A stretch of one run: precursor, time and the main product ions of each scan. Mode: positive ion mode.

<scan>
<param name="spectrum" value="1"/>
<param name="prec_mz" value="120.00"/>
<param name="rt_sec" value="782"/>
<moz>51.0232 53.0389 55.0545 56.0497 58.0289 58.0653 59.0493 59.0606 59.0731 60.0445 62.9291 64.9273 65.0387 67.0543 69.0335 69.0699 79.0589 81.0771 91.0593 93.0740 94.0455 95.0533 98.9874 100.0790 105.0710 112.0993 113.1071 118.0861</moz>
<abundance>6.36 9.03 22.85 6.25 12.04 100.00 6.20 24.33 75.78 70.56 20.14 10.10 16.16 18.64 10.35 8.79 20.12 14.82 30.40 6.94 14.15 8.97 33.28 26.71 9.33 11.04 7.48 58.74</abundance>
</scan>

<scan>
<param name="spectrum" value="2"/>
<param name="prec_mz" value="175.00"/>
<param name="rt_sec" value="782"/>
<moz>51.0232 53.0389 55.0545 58.0653 59.0606 62.9292 63.9287 64.9273 65.0386 67.0543 69.0699 72.0443 79.0589 81.0771 83.0929 91.0593 93.0740 95.0533 95.0897 105.0346 105.0710 107.0866 109.1011 118.0861 125.0055 135.0439 138.9926 140.9907</moz>
<abundance>29.93 21.69 60.55 24.99 28.39 82.57 23.56 40.43 36.87 100.00 34.35 29.88 24.48 66.11 56.05 60.99 28.22 34.18 49.07 57.47 24.80 22.35 56.69 60.50 27.73 26.81 78.52 33.40</abundance>
</scan>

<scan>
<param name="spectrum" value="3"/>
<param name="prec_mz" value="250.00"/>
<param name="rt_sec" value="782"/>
<moz>55.0545 59.0605 65.0387 66.0465 67.0542 69.9923 70.0287 78.0385 79.0589 81.0771 91.0593 93.0614 93.0740 95.0533 95.0897 96.0486 106.0662 113.0344 176.1432 182.0558 186.0495 199.1325 200.0663 204.1380 205.1414 221.1645 225.0426 244.0924</moz>
<abundance>8.34 30.37 15.80 9.92 12.00 38.89 14.65 8.19 8.84 12.45 17.16 24.16 10.31 7.98 9.76 9.72 15.15 48.56 15.64 26.34 13.51 12.10 34.28 100.00 13.93 20.18 14.05 53.37</abundance>
</scan>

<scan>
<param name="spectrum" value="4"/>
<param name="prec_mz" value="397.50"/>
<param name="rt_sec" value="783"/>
<moz>55.0545 57.0337 59.0494 59.0605 60.0639 67.0543 69.0699 73.0284 73.0647 79.0589 81.0772 87.0499 89.0657 91.0593 99.0473 101.0619 114.0912 115.0752 117.0909 119.0491 133.0857 177.1119 199.1327 200.1359 260.1125 327.1774 331.2084</moz>
<abundance>4.51 2.02 12.92 100.00 2.04 4.58 2.47 2.44 3.64 3.38 3.59 2.71 10.60 3.83 4.81 2.46 3.00 5.35 3.63 2.16 9.99 3.94 17.70 2.06 3.83 2.28 3.85</abundance>
</scan>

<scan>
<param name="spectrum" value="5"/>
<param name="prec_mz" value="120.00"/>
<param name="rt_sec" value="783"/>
<moz>50.0154 51.0232 53.0388 55.0545 56.0497 58.0289 58.0653 59.0605 59.0731 60.0445 62.9291 64.9273 65.0386 67.0542 69.0335 69.0698 79.0589 81.0771 91.0592 93.0740 94.0455 95.0533 98.9874 100.0789 105.0709 112.0993 113.1070 118.0861</moz>
<abundance>6.13 6.14 10.17 22.62 6.25 13.10 100.00 25.05 78.12 77.83 18.79 9.20 17.59 19.35 9.63 8.50 19.06 17.57 30.79 7.23 16.22 10.36 34.89 26.34 7.65 10.71 7.65 62.45</abundance>
</scan>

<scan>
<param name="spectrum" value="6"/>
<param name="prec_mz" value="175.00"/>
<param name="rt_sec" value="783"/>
<moz>51.0232 53.0388 55.0544 58.0653 59.0605 62.9291 63.9286 64.9273 65.0386 67.0542 69.0699 72.0443 79.0589 81.0771 83.0929 88.0274 91.0593 93.0740 95.0533 95.0897 105.0346 105.0709 107.0866 109.1010 118.0861 135.0438 138.9925 140.9907</moz>
<abundance>26.71 20.20 46.66 26.25 25.66 100.00 20.31 45.12 34.84 80.37 24.32 25.29 23.65 51.22 47.36 17.59 51.66 23.24 22.68 33.72 43.36 19.71 18.07 45.68 56.64 24.73 73.24 35.33</abundance>
</scan>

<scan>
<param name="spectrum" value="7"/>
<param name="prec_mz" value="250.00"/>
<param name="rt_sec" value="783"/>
<moz>55.0545 59.0605 65.0386 66.0464 67.0542 69.9923 70.0287 79.0589 81.0771 91.0593 92.0545 93.0614 93.0740 95.0533 95.0897 96.0486 106.0662 113.0343 176.1432 182.0558 186.0494 199.1325 200.0662 204.1380 205.1414 221.1645 225.0425 244.0924</moz>
<abundance>9.70 32.69 17.09 10.87 12.16 44.48 16.65 10.35 12.03 19.20 8.36 25.98 12.61 8.73 10.53 10.82 17.83 52.83 15.47 25.66 11.00 12.57 32.67 100.00 13.61 19.54 13.24 47.14</abundance>
</scan>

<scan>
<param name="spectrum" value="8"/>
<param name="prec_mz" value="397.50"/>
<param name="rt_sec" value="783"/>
<moz>55.0181 55.0545 57.0337 59.0605 60.0639 67.0543 69.0699 73.0283 73.0647 79.0589 81.0772 84.0874 87.0499 89.0657 91.0593 99.0473 101.0619 114.0913 115.0752 117.0909 119.0491 133.0857 177.1120 199.1327 200.1360 260.1125 327.1773 331.2085</moz>
<abundance>2.16 4.28 2.06 100.00 2.38 5.41 2.76 2.44 3.10 3.29 4.25 2.06 2.80 9.48 4.05 6.03 2.49 3.17 5.43 3.16 2.91 8.47 3.53 17.20 2.12 5.13 2.05 3.21</abundance>
</scan>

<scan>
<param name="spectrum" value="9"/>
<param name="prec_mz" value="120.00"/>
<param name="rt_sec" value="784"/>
<moz>50.0154 51.0232 53.0389 55.0545 56.0497 58.0289 58.0653 59.0606 59.0731 60.0445 62.9291 64.9273 65.0386 67.0543 69.0335 69.0699 79.0589 81.0771 91.0593 93.0740 94.0455 95.0533 98.9874 100.0790 105.0710 112.0993 113.1071 118.0861</moz>
<abundance>6.65 7.80 10.13 25.73 6.46 13.11 100.00 24.48 79.64 82.03 19.84 9.70 19.73 19.86 8.64 8.78 20.17 18.03 35.89 7.98 18.32 11.58 35.86 25.46 9.30 10.91 8.66 63.33</abundance>
</scan>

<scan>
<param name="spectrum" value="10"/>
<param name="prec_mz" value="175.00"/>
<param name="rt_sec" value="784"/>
<moz>51.0232 53.0388 55.0545 58.0653 59.0605 62.9291 63.9287 64.9273 65.0386 67.0543 69.0699 72.0443 79.0589 81.0771 83.0929 88.0274 91.0593 93.0740 95.0533 95.0897 105.0346 105.0709 107.0866 109.1011 118.0861 135.0438 138.9925 140.9907</moz>
<abundance>24.82 23.06 62.40 27.17 33.01 92.53 28.05 38.48 38.94 93.95 30.57 32.62 29.44 65.92 58.98 26.59 67.38 35.38 28.56 46.02 40.43 24.78 26.00 57.32 77.83 32.06 100.00 49.46</abundance>
</scan>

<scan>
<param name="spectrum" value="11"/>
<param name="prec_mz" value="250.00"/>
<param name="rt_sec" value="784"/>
<moz>55.0545 59.0605 65.0386 66.0464 67.0543 69.9923 70.0287 79.0589 81.0771 91.0593 93.0614 93.0740 95.0533 95.0897 96.0486 106.0662 109.1010 113.0344 176.1432 182.0558 186.0495 199.1325 200.0662 204.1380 205.1413 221.1645 225.0425 244.0924</moz>
<abundance>14.25 39.72 22.33 11.10 16.25 59.08 25.02 13.84 16.00 26.64 28.47 16.86 11.87 13.57 11.12 17.90 11.61 72.85 15.28 33.37 10.91 14.22 47.14 100.00 13.27 19.63 16.89 68.41</abundance>
</scan>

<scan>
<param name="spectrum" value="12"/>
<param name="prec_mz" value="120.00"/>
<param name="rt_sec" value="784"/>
<moz>51.0232 53.0389 55.0545 56.0497 58.0289 58.0653 59.0493 59.0606 59.0731 60.0446 62.9292 64.9273 65.0387 67.0543 69.0335 69.0699 79.0589 81.0771 91.0593 93.0740 94.0455 95.0534 98.9874 100.0790 105.0710 112.0994 113.1071 118.0861</moz>
<abundance>6.63 9.20 23.41 6.69 11.89 100.00 7.01 22.52 77.83 78.76 21.94 9.80 18.92 20.25 8.01 9.73 20.67 18.49 33.50 7.65 16.76 10.74 36.45 27.22 10.11 10.32 8.20 61.28</abundance>
</scan>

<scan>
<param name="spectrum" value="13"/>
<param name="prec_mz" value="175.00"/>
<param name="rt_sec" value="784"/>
<moz>51.0232 55.0545 58.0653 59.0605 62.9291 63.9287 64.9273 65.0386 67.0543 69.0699 72.0443 79.0589 81.0771 83.0929 88.0274 91.0593 93.0740 95.0533 95.0897 105.0346 105.0710 107.0866 109.1011 115.0541 118.0861 135.0438 138.9925 140.9907</moz>
<abundance>24.89 61.87 29.83 36.23 98.39 27.25 45.26 40.43 86.33 32.35 34.35 30.83 61.96 58.54 29.03 62.79 29.83 27.88 40.62 39.26 28.39 24.76 50.63 20.23 73.68 29.88 100.00 43.95</abundance>
</scan>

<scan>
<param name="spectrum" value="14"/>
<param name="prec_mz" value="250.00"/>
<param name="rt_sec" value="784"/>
<moz>53.0389 55.0545 59.0605 65.0386 66.0465 67.0543 69.0699 69.9923 70.0287 79.0589 81.0771 91.0593 93.0614 93.0740 95.0533 95.0897 106.0662 109.1011 113.0344 176.1432 182.0559 199.1326 200.0663 204.1380 205.1416 221.1646 225.0426 244.0924</moz>
<abundance>14.71 15.43 52.05 26.49 13.43 22.50 13.68 72.36 30.40 18.95 22.69 32.64 30.91 21.97 15.03 17.96 17.66 13.82 88.48 13.99 42.48 16.26 60.21 100.00 13.64 19.03 16.44 87.94</abundance>
</scan>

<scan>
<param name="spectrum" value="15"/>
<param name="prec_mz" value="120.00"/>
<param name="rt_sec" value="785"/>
<moz>50.0154 53.0389 55.0545 56.0497 58.0289 58.0653 59.0493 59.0606 59.0731 60.0445 62.9291 64.9273 65.0386 67.0543 69.0335 69.0699 79.0589 81.0771 91.0593 93.0740 94.0455 95.0533 98.9874 100.0790 105.0710 112.0993 113.1071 118.0861</moz>
<abundance>6.33 7.79 21.42 6.64 12.67 100.00 6.70 22.73 74.12 69.04 17.96 9.50 15.26 18.55 8.91 8.16 18.82 15.26 28.98 6.42 13.06 9.34 31.93 23.00 8.69 9.22 7.20 56.98</abundance>
</scan>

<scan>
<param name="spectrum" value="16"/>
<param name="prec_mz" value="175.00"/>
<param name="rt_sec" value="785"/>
<moz>51.0232 53.0388 55.0545 58.0653 59.0605 62.9291 63.9286 64.9273 65.0386 67.0543 69.0699 72.0443 79.0589 81.0771 83.0929 88.0274 91.0593 93.0740 95.0533 95.0897 105.0346 105.0709 107.0866 109.1011 118.0861 135.0438 138.9925 140.9907</moz>
<abundance>18.40 18.77 47.75 25.27 31.88 74.95 18.99 34.86 28.15 67.53 25.54 25.02 22.90 47.19 47.19 26.10 50.54 25.42 22.77 29.47 22.91 19.58 19.01 38.92 62.55 27.12 100.00 42.26</abundance>
</scan>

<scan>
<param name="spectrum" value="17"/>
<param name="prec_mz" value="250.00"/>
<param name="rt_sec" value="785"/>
<moz>53.0388 55.0545 59.0605 65.0386 67.0543 69.0699 69.9923 70.0287 79.0589 81.0771 83.0929 91.0593 93.0614 93.0740 95.0533 95.0897 106.0662 107.0866 109.1011 113.0344 149.1323 182.0558 199.1326 200.0663 204.1380 221.1645 225.0426 244.0924</moz>
<abundance>16.16 19.56 59.18 25.17 24.24 16.89 79.05 33.94 22.56 26.83 19.01 37.99 23.77 28.25 20.94 21.46 15.22 19.59 14.51 100.00 14.34 48.34 14.23 64.60 95.70 18.09 15.41 96.19</abundance>
</scan>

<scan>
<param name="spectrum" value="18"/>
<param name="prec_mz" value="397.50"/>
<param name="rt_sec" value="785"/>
<moz>55.0181 55.0545 59.0605 60.0639 67.0543 69.0699 73.0283 79.0589 81.0771 84.0873 87.0499 89.0656 91.0593 99.0473 101.0619 102.0935 114.0912 115.0752 117.0909 119.0490 123.1167 128.9533 133.0857 177.1119 199.1326 216.1227 260.1125 331.2085</moz>
<abundance>2.57 4.23 100.00 2.19 5.05 2.70 2.16 3.56 5.40 2.88 3.03 6.78 3.89 8.37 3.85 2.40 2.91 6.27 2.18 3.54 2.12 2.03 6.47 2.61 13.83 4.11 4.96 2.15</abundance>
</scan>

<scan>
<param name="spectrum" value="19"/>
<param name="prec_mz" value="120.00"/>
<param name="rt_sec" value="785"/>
<moz>51.0232 53.0388 55.0544 56.0497 58.0289 58.0653 59.0493 59.0605 59.0731 60.0445 62.9291 64.9273 65.0386 67.0542 69.0335 69.0699 79.0589 81.0771 91.0592 93.0740 94.0454 95.0533 98.9874 100.0789 105.0710 112.0993 113.1071 118.0860</moz>
<abundance>7.46 9.63 23.68 6.57 12.45 100.00 6.63 23.52 81.69 75.83 19.96 8.84 18.09 17.88 8.43 7.76 21.07 17.15 30.47 7.35 12.29 10.30 38.40 25.00 9.06 10.08 7.89 62.99</abundance>
</scan>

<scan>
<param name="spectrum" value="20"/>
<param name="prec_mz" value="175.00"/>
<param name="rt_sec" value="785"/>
<moz>51.0232 53.0388 55.0544 58.0653 59.0605 62.9291 63.9286 64.9273 65.0386 67.0542 69.0699 72.0443 79.0589 81.0771 83.0929 88.0274 91.0592 93.0740 95.0533 95.0897 105.0346 105.0709 107.0865 109.1010 118.0861 135.0438 138.9925 140.9907</moz>
<abundance>21.63 20.32 53.52 24.94 32.64 69.53 21.48 34.18 31.27 61.77 28.15 28.05 26.00 49.07 49.24 31.37 54.64 27.59 24.79 31.27 20.40 20.19 23.46 36.28 66.70 28.44 100.00 45.70</abundance>
</scan>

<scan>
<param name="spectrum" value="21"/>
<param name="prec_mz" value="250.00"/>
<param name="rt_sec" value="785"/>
<moz>53.0388 55.0545 59.0605 65.0386 67.0543 69.0699 69.9923 70.0287 79.0589 81.0771 83.0929 91.0593 93.0614 93.0740 95.0533 95.0897 105.0458 106.0662 107.0866 109.1011 113.0344 149.1323 182.0558 200.0662 204.1380 221.1644 225.0426 244.0924</moz>
<abundance>20.28 21.24 65.14 26.22 27.29 20.95 82.62 35.86 24.48 30.25 18.62 36.52 21.25 31.01 21.37 22.23 13.81 14.87 21.26 14.51 100.00 16.19 52.78 66.31 69.24 14.60 13.38 97.22</abundance>
</scan>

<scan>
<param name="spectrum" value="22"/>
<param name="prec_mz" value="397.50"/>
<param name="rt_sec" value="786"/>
<moz>55.0181 55.0545 57.0337 59.0605 60.0639 67.0542 69.0699 73.0283 79.0589 81.0771 84.0873 87.0499 89.0656 91.0593 95.0897 99.0473 101.0619 102.0935 114.0912 115.0752 117.0908 119.0490 123.1166 133.0857 177.1119 199.1326 216.1227 260.1124</moz>
<abundance>3.23 4.35 2.08 100.00 2.28 5.02 2.78 2.16 3.87 6.12 3.49 3.57 7.03 4.11 2.10 9.33 3.79 2.93 3.03 6.53 2.13 3.11 2.48 6.49 2.46 11.89 8.18 3.80</abundance>
</scan>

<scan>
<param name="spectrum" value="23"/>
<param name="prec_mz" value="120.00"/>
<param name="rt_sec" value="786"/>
<moz>50.0154 51.0232 53.0388 55.0545 56.0497 58.0289 58.0653 59.0606 59.0731 60.0445 62.9291 64.9273 65.0386 67.0543 69.0335 69.0699 79.0589 81.0771 91.0593 93.0740 94.0455 95.0533 98.9874 100.0789 105.0710 112.0993 113.1071 118.0861</moz>
<abundance>6.38 6.20 8.14 22.84 6.62 14.31 100.00 25.34 75.54 69.82 17.71 8.67 14.81 17.70 7.29 9.37 20.02 16.76 28.37 7.94 10.41 8.82 33.20 25.76 8.03 9.97 7.62 59.13</abundance>
</scan>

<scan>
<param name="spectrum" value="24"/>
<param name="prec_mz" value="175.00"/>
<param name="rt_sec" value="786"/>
<moz>51.0232 53.0388 55.0545 58.0653 59.0605 62.9291 63.9286 64.9273 65.0386 67.0542 69.0699 72.0443 79.0589 81.0771 83.0929 88.0274 91.0593 93.0740 95.0533 95.0897 105.0346 105.0709 107.0866 109.1010 118.0861 135.0438 138.9925 140.9907</moz>
<abundance>32.59 29.30 78.61 39.70 49.29 93.16 37.43 38.28 52.73 98.73 44.78 41.55 45.63 74.56 82.03 56.49 89.40 44.31 42.97 51.66 30.35 36.23 40.77 56.05 100.00 48.71 99.51 43.12</abundance>
</scan>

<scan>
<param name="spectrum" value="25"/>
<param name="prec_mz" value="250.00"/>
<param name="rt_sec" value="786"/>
<moz>53.0388 55.0545 59.0605 65.0386 67.0543 69.0699 69.9923 70.0287 77.0408 79.0589 81.0771 83.0929 91.0593 93.0614 93.0740 95.0533 95.0897 105.0458 107.0866 109.1011 113.0343 115.0541 121.1010 149.1323 182.0558 200.0662 204.1380 244.0923</moz>
<abundance>17.21 18.96 50.29 23.46 25.17 17.66 79.25 32.89 11.52 21.90 28.05 18.47 33.57 16.96 27.98 21.03 20.26 13.24 20.00 13.99 100.00 13.66 11.96 15.82 50.34 63.72 45.65 93.95</abundance>
</scan>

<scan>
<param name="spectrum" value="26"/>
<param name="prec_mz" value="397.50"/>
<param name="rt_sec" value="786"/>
<moz>55.0181 55.0545 57.0337 59.0605 67.0543 69.0699 73.0283 73.0647 79.0589 81.0771 84.0874 87.0499 89.0657 91.0593 99.0473 101.0619 102.0936 114.0912 115.0388 115.0752 119.0490 123.1167 128.9533 133.0857 177.1120 199.1327 216.1228 260.1125</moz>
<abundance>3.62 4.29 2.20 100.00 4.97 2.96 2.54 2.24 4.03 7.24 4.21 4.10 8.72 3.96 12.05 4.23 3.38 3.41 2.47 7.78 2.59 2.96 2.28 8.29 3.86 10.69 13.33 2.82</abundance>
</scan>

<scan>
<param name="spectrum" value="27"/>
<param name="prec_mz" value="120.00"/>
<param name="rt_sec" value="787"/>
<moz>51.0232 53.0388 55.0545 58.0289 58.0653 59.0493 59.0605 59.0731 60.0445 62.9291 64.9273 65.0386 67.0542 69.0335 69.0699 79.0589 81.0771 91.0593 93.0740 94.0455 95.0533 98.9874 100.0789 105.0458 105.0709 112.0993 113.1071 118.0861</moz>
<abundance>6.44 8.94 23.21 13.60 100.00 6.69 23.73 80.42 69.24 21.86 10.57 14.50 17.85 7.85 9.03 21.83 17.46 27.34 7.09 9.55 8.67 32.91 24.82 6.68 10.00 11.00 8.81 61.67</abundance>
</scan>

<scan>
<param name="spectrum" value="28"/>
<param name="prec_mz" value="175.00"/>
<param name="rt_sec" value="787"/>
<moz>51.0232 53.0388 55.0545 58.0653 59.0605 62.9291 63.9286 64.9273 65.0386 67.0543 69.0699 72.0443 79.0589 81.0771 83.0929 88.0274 91.0593 93.0740 95.0533 95.0897 105.0709 107.0866 109.1010 115.0540 118.0861 135.0438 138.9925 140.9907</moz>
<abundance>23.57 22.81 58.69 28.03 38.62 60.94 21.78 32.32 37.23 57.81 32.89 31.76 31.25 52.83 58.69 37.11 57.91 34.20 28.69 35.28 26.83 28.54 32.64 20.76 73.73 31.25 100.00 47.00</abundance>
</scan>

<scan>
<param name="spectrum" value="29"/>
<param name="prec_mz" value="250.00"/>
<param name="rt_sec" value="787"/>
<moz>53.0388 55.0544 59.0605 65.0386 67.0542 69.0699 69.9923 70.0287 79.0589 81.0771 83.0929 91.0593 93.0614 93.0740 95.0533 95.0897 105.0458 107.0866 109.1010 113.0343 115.0540 121.1010 149.1323 182.0558 184.1693 200.0662 204.1379 244.0923</moz>
<abundance>15.56 20.74 54.20 22.01 25.20 16.58 84.96 35.86 20.57 29.35 18.02 36.21 12.57 28.00 22.79 19.98 13.72 19.93 13.20 100.00 13.65 12.13 14.94 49.10 13.49 65.82 36.74 97.02</abundance>
</scan>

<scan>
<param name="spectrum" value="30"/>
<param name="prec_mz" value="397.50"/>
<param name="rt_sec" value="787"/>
<moz>55.0181 55.0545 59.0605 67.0543 69.0699 73.0283 73.0647 79.0589 81.0771 84.0873 87.0499 89.0657 91.0593 95.0897 97.0680 99.0473 101.0619 102.0936 114.0912 115.0388 115.0752 119.0490 123.1167 128.9533 133.0857 177.1119 199.1328 216.1227</moz>
<abundance>4.28 4.44 100.00 5.06 3.22 3.27 2.97 4.34 8.58 4.78 5.06 10.08 3.82 2.30 2.32 13.46 3.94 3.98 3.36 2.67 6.79 2.11 2.79 2.17 8.72 4.17 8.36 13.32</abundance>
</scan>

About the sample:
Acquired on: Q Exactive HF-X
Run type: blank
Dataset: MCOH LC-Orbitrap HRMS ESI+ WSOC Dataset
Tags: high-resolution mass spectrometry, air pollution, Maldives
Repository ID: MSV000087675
